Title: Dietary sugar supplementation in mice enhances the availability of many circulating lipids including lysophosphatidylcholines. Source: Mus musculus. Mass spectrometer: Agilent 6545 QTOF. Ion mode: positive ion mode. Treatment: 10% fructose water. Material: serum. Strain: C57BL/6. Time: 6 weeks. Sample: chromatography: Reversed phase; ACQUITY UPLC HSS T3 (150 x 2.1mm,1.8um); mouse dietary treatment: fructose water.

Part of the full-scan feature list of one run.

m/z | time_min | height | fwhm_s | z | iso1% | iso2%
529.4 | 0.65 | 3.9e2 | 19 | - | - | -
880.8 | 0.67 | 3.5e2 | 11 | - | - | -
716.4 | 0.69 | 3.2e2 | 4 | - | - | -
242.9 | 0.80 | 3.7e2 | 4 | - | - | -
487.4 | 0.88 | 3.2e2 | 6 | - | - | -
1452.7 | 0.92 | 3.3e2 | 4 | - | - | -
804.5 | 0.97 | 3.4e2 | 12 | - | - | -
760.5 | 0.98 | 3.3e2 | 3 | - | - | -
1452.7 | 0.98 | 3.4e2 | 4 | - | - | -
412.9 | 0.99 | 3.4e2 | 11 | - | - | -
1496.6 | 1.01 | 3.4e2 | 11 | - | - | -
1254.7 | 1.03 | 3.4e2 | 7 | - | - | -
515.4 | 1.04 | 4.9e2 | 17 | - | - | -
242.9 | 1.05 | 3.3e2 | 11 | - | - | -
390.9 | 1.12 | 4.4e2 | 5 | - | - | -
242.9 | 1.15 | 3.8e2 | 4 | - | - | -
529.4 | 1.15 | 3.7e2 | 13 | - | - | -
1496.6 | 1.15 | 3.7e2 | 7 | - | - | -
412.9 | 1.20 | 3.5e2 | 8 | - | - | -
768.5 | 1.27 | 1.7e3 | 3 | 1 | 39 | -
322.1 | 1.27 | 1.3e3 | 3 | - | - | -
243.2 | 1.27 | 1.1e3 | 5 | - | - | -
362.8 | 1.27 | 5.8e2 | 4 | - | - | -
1150.3 | 1.28 | 2.2e3 | 4 | 1 | 35 | -
1171.3 | 1.28 | 2.0e3 | 5 | 1 | 39 | 19
1153.4 | 1.28 | 5.2e2 | 4 | 1 | 66 | -
441.3 | 1.28 | 5.1e2 | 2 | - | - | -
345.2 | 1.28 | 4.6e2 | 3 | - | - | -
1100.3 | 1.29 | 7.4e2 | 5 | 1 | 50 | -
1347.2 | 1.29 | 4.4e2 | 5 | - | - | -
995.3 | 1.30 | 1.8e3 | 6 | 1 | 47 | 21
161.1 | 1.30 | 1.1e3 | 1 | - | - | -
325.1 | 1.30 | 7.2e2 | 5 | - | - | -
193.1 | 1.30 | 6.6e2 | 7 | - | - | -
192.1 | 1.31 | 1.3e3 | 1 | - | - | -
233.1 | 1.31 | 1.2e3 | 5 | - | - | -
585.4 | 1.31 | 3.5e2 | 6 | - | - | -
360.2 | 1.31 | 3.4e2 | 6 | - | - | -
248.1 | 1.32 | 2.0e3 | 2 | 1 | 29 | -
171.1 | 1.32 | 6.8e2 | 4 | - | - | -
241.1 | 1.32 | 4.2e2 | 4 | - | - | -
356.1 | 1.32 | 3.9e2 | 2 | - | - | -
267.1 | 1.32 | 9.8e2 | 4 | 1 | 25 | -
290.2 | 1.32 | 9.0e2 | 4 | - | - | -
196.1 | 1.32 | 6.4e2 | 6 | - | - | -
197.1 | 1.32 | 6.2e2 | 3 | - | - | -
153.1 | 1.32 | 6.0e2 | 4 | - | - | -
212.1 | 1.32 | 4.6e2 | 2 | - | - | -
168.1 | 1.32 | 4.0e2 | 7 | - | - | -
234.1 | 1.32 | 3.7e2 | 5 | - | - | -
225.2 | 1.32 | 3.5e2 | 5 | - | - | -
154.1 | 1.33 | 1.8e3 | 2 | - | - | -
229.1 | 1.33 | 1.0e3 | 5 | - | - | -
169.1 | 1.33 | 8.4e2 | 7 | - | - | -
242.2 | 1.33 | 5.9e2 | 4 | - | - | -
169.1 | 1.33 | 5.4e2 | 4 | - | - | -
282.1 | 1.33 | 4.4e2 | 4 | - | - | -
185.1 | 1.34 | 1.5e3 | 3 | - | - | -
165.1 | 1.34 | 1.3e3 | 6 | - | - | -
171.1 | 1.34 | 1.2e3 | 5 | - | - | -
170.1 | 1.34 | 8.3e2 | 3 | - | - | -
150.1 | 1.34 | 8.2e2 | 3 | - | - | -
174.1 | 1.34 | 7.6e2 | 5 | - | - | -
213.1 | 1.34 | 6.6e2 | 6 | - | - | -
262.2 | 1.34 | 6.0e2 | 5 | - | - | -
189.1 | 1.34 | 4.8e2 | 6 | - | - | -
223.1 | 1.34 | 4.6e2 | 4 | - | - | -
221.1 | 1.34 | 3.9e2 | 7 | - | - | -
247.1 | 1.35 | 1.9e3 | 2 | - | - | -
152.1 | 1.35 | 1.5e3 | 5 | - | - | -
154.1 | 1.35 | 1.5e3 | 5 | - | - | -
167.1 | 1.35 | 1.5e3 | 3 | - | - | -
232.2 | 1.35 | 1.5e3 | 2 | - | - | -
349.2 | 1.35 | 1.3e3 | 1 | - | - | -
404.2 | 1.35 | 1.1e3 | 5 | - | - | -
302.2 | 1.35 | 1.1e3 | 4 | - | - | -
393.2 | 1.35 | 1.0e3 | 1 | - | - | -
446.3 | 1.35 | 1.0e3 | 6 | - | - | -
182.1 | 1.35 | 8.6e2 | 4 | - | - | -
198.1 | 1.35 | 7.6e2 | 4 | - | - | -
198.1 | 1.35 | 7.2e2 | 2 | - | - | -
157.1 | 1.35 | 6.0e2 | 10 | - | - | -
189.1 | 1.35 | 4.8e2 | 3 | - | - | -
201.2 | 1.35 | 4.3e2 | 4 | - | - | -
187.1 | 1.35 | 4.3e2 | 6 | - | - | -
178.1 | 1.35 | 3.9e2 | 3 | - | - | -
804.5 | 1.35 | 3.8e2 | 22 | - | - | -
216.2 | 1.35 | 3.8e2 | 4 | - | - | -
305.2 | 1.36 | 2.1e3 | 1 | - | - | -
193.2 | 1.36 | 1.3e3 | 3 | - | - | -
169.1 | 1.36 | 1.3e3 | 5 | - | - | -
156.1 | 1.36 | 1.1e3 | 3 | - | - | -
276.1 | 1.36 | 1.1e3 | 3 | - | - | -
241.2 | 1.36 | 1.1e3 | 6 | - | - | -
170.1 | 1.36 | 9.7e2 | 2 | - | - | -
433.2 | 1.36 | 9.5e2 | 2 | - | - | -
183.1 | 1.36 | 9.4e2 | 6 | - | - | -
297.1 | 1.36 | 9.0e2 | 5 | - | - | -
208.1 | 1.36 | 8.6e2 | 4 | - | - | -
402.2 | 1.36 | 8.5e2 | 6 | - | - | -
150.1 | 1.36 | 8.0e2 | 5 | - | - | -
622.4 | 1.36 | 7.4e2 | 5 | - | - | -
199.1 | 1.36 | 7.1e2 | 5 | - | - | -
253.1 | 1.36 | 6.9e2 | 6 | - | - | -
182.1 | 1.36 | 6.3e2 | 6 | - | - | -
197.2 | 1.36 | 6.2e2 | 6 | - | - | -
188.1 | 1.36 | 5.6e2 | 6 | - | - | -
155.1 | 1.36 | 5.4e2 | 9 | - | - | -
215.1 | 1.36 | 5.0e2 | 5 | - | - | -
187.1 | 1.36 | 4.6e2 | 3 | - | - | -
227.1 | 1.36 | 4.2e2 | 6 | - | - | -
318.2 | 1.36 | 4.2e2 | 3 | - | - | -
252.2 | 1.36 | 3.9e2 | 5 | - | - | -
202.1 | 1.36 | 3.8e2 | 8 | - | - | -
533.3 | 1.36 | 3.7e2 | 3 | - | - | -
243.2 | 1.36 | 3.2e2 | 4 | - | - | -
180.1 | 1.37 | 2.1e3 | 6 | - | - | -
154.1 | 1.37 | 2.0e3 | 4 | - | - | -
158.1 | 1.37 | 2.0e3 | 3 | - | - | -
151.1 | 1.37 | 1.9e3 | 5 | - | - | -
229.2 | 1.37 | 1.8e3 | 6 | - | - | -
153.1 | 1.37 | 1.7e3 | 5 | - | - | -
205.1 | 1.37 | 1.6e3 | 5 | - | - | -
235.2 | 1.37 | 1.5e3 | 4 | 1 | 26 | 29
185.1 | 1.37 | 1.4e3 | 3 | - | - | -
196.1 | 1.37 | 1.2e3 | 5 | - | - | -
194.1 | 1.37 | 1.2e3 | 4 | - | - | -
599.4 | 1.37 | 1.1e3 | 4 | 1 | 34 | -
179.1 | 1.37 | 9.3e2 | 4 | - | - | -
358.2 | 1.37 | 8.5e2 | 6 | - | - | -
181.1 | 1.37 | 8.4e2 | 4 | - | - | -
740.5 | 1.37 | 8.1e2 | 6 | - | - | -
155.1 | 1.37 | 7.2e2 | 2 | - | - | -
578.3 | 1.37 | 7.0e2 | 6 | - | - | -
216.2 | 1.37 | 6.8e2 | 5 | - | - | -
207.1 | 1.37 | 6.7e2 | 10 | - | - | -
193.1 | 1.37 | 6.7e2 | 6 | - | - | -
209.1 | 1.37 | 6.6e2 | 10 | - | - | -
653.4 | 1.37 | 6.4e2 | 7 | - | - | -
172.1 | 1.37 | 5.9e2 | 3 | - | - | -
201.1 | 1.37 | 5.7e2 | 4 | - | - | -
190.1 | 1.37 | 5.1e2 | 5 | - | - | -
200.1 | 1.37 | 4.7e2 | 8 | - | - | -
159.1 | 1.37 | 4.7e2 | 7 | - | - | -
224.1 | 1.37 | 4.7e2 | 5 | - | - | -
186.1 | 1.37 | 4.2e2 | 9 | - | - | -
551.3 | 1.37 | 4.1e2 | 4 | - | - | -
238.2 | 1.37 | 4.1e2 | 4 | - | - | -
710.4 | 1.37 | 4.0e2 | 3 | - | - | -
189.1 | 1.37 | 4.0e2 | 9 | - | - | -
210.1 | 1.37 | 4.0e2 | 3 | - | - | -
421.1 | 1.37 | 3.8e2 | 4 | - | - | -
252.1 | 1.37 | 3.5e2 | 9 | - | - | -
177.1 | 1.37 | 3.4e2 | 3 | - | - | -
279.2 | 1.37 | 3.3e2 | 3 | - | - | -
260.2 | 1.37 | 3.2e2 | 3 | - | - | -
218.1 | 1.37 | 2.1e3 | 4 | 1 | 21 | -
164.1 | 1.37 | 1.8e3 | 4 | - | - | -
232.2 | 1.37 | 1.5e3 | 3 | 1 | 24 | -
166.1 | 1.37 | 1.4e3 | 7 | - | - | -
696.4 | 1.37 | 1.2e3 | 6 | 1 | 40 | -
407.2 | 1.37 | 1.0e3 | 6 | - | - | -
490.3 | 1.37 | 9.9e2 | 6 | - | - | -
534.3 | 1.37 | 9.7e2 | 6 | - | - | -
153.1 | 1.37 | 9.6e2 | 6 | - | - | -
203.0 | 1.37 | 7.9e2 | 6 | - | - | -
213.1 | 1.37 | 6.2e2 | 7 | - | - | -
251.1 | 1.37 | 5.3e2 | 10 | - | - | -
178.1 | 1.37 | 5.0e2 | 8 | - | - | -
199.1 | 1.37 | 4.5e2 | 8 | - | - | -
309.2 | 1.37 | 4.5e2 | 6 | - | - | -
784.5 | 1.37 | 4.3e2 | 6 | - | - | -
304.2 | 1.37 | 3.9e2 | 8 | - | - | -
214.1 | 1.38 | 1.8e3 | 4 | 1 | 26 | -
239.2 | 1.38 | 1.5e3 | 3 | - | - | -
167.1 | 1.38 | 1.4e3 | 5 | - | - | -
158.1 | 1.38 | 1.4e3 | 4 | - | - | -
226.1 | 1.38 | 1.3e3 | 3 | - | - | -
184.1 | 1.38 | 1.1e3 | 3 | - | - | -
152.1 | 1.38 | 1.1e3 | 5 | - | - | -
165.1 | 1.38 | 1.1e3 | 5 | - | - | -
167.0 | 1.38 | 9.8e2 | 3 | - | - | -
451.2 | 1.38 | 8.8e2 | 6 | - | - | -
341.1 | 1.38 | 6.8e2 | 5 | - | - | -
539.3 | 1.38 | 6.8e2 | 4 | - | - | -
150.1 | 1.38 | 6.6e2 | 2 | - | - | -
194.2 | 1.38 | 5.2e2 | 4 | - | - | -
198.2 | 1.38 | 4.8e2 | 6 | - | - | -
173.1 | 1.38 | 4.4e2 | 5 | - | - | -
187.1 | 1.38 | 4.0e2 | 4 | - | - | -
298.1 | 1.38 | 3.9e2 | 3 | - | - | -
522.3 | 1.38 | 3.7e2 | 6 | - | - | -
425.2 | 1.38 | 3.6e2 | 4 | - | - | -
235.2 | 1.39 | 2.1e3 | 3 | 1 | 18 | -
191.0 | 1.39 | 1.2e3 | 5 | - | - | -
150.1 | 1.39 | 8.6e2 | 6 | - | - | -
210.2 | 1.39 | 8.3e2 | 5 | - | - | -
181.1 | 1.39 | 7.8e2 | 7 | - | - | -
180.1 | 1.39 | 7.2e2 | 7 | - | - | -
348.1 | 1.39 | 6.8e2 | 2 | - | - | -
